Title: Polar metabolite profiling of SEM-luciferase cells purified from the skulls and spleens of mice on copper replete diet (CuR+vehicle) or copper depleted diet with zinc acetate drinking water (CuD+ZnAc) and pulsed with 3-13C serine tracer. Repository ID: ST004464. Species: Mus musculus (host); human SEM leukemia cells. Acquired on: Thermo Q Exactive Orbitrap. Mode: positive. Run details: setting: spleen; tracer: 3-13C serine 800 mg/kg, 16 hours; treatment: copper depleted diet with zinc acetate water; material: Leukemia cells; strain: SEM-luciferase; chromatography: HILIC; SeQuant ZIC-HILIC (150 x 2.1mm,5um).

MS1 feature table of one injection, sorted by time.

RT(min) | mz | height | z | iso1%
0.13 | 388.250 | 9.6e4 | - | -
0.17 | 753.377 | 1.1e5 | - | -
0.17 | 512.252 | 8.1e4 | - | -
0.17 | 252.153 | 7.9e4 | - | -
0.17 | 398.156 | 7.8e4 | - | -
0.19 | 360.221 | 1.0e5 | - | -
0.19 | 274.193 | 7.6e4 | - | -
0.21 | 212.171 | 8.9e4 | - | -
0.21 | 130.086 | 7.8e4 | - | -
0.23 | 149.013 | 8.5e4 | - | -
0.25 | 96.080 | 2.5e5 | - | -
0.25 | 123.116 | 9.4e4 | - | -
0.25 | 314.184 | 8.5e4 | - | -
0.27 | 285.280 | 3.6e5 | - | -
0.27 | 340.866 | 1.5e5 | - | -
0.27 | 483.379 | 1.1e5 | - | -
0.27 | 375.303 | 1.0e5 | - | -
0.27 | 316.198 | 1.0e5 | - | -
0.27 | 502.213 | 8.6e4 | - | -
0.27 | 228.210 | 8.0e4 | - | -
0.27 | 210.111 | 7.7e4 | - | -
0.29 | 342.284 | 9.0e4 | - | -
0.29 | 80.166 | 7.5e4 | - | -
0.31 | 137.096 | 9.9e4 | - | -
0.31 | 201.232 | 8.8e4 | - | -
0.33 | 647.482 | 2.2e5 | - | -
0.33 | 124.039 | 9.5e4 | - | -
0.33 | 186.112 | 9.1e4 | - | -
0.33 | 433.306 | 8.5e4 | - | -
0.37 | 154.097 | 9.8e4 | - | -
0.37 | 335.281 | 7.4e4 | - | -
0.41 | 132.101 | 9.0e4 | - | -
0.41 | 312.264 | 8.7e4 | - | -
0.41 | 197.016 | 8.7e4 | - | -
0.43 | 201.167 | 1.1e5 | - | -
0.43 | 214.226 | 1.1e5 | - | -
0.44 | 98.071 | 5.7e5 | - | -
0.44 | 112.112 | 9.5e4 | - | -
0.44 | 116.126 | 8.4e4 | - | -
0.44 | 216.976 | 7.7e4 | - | -
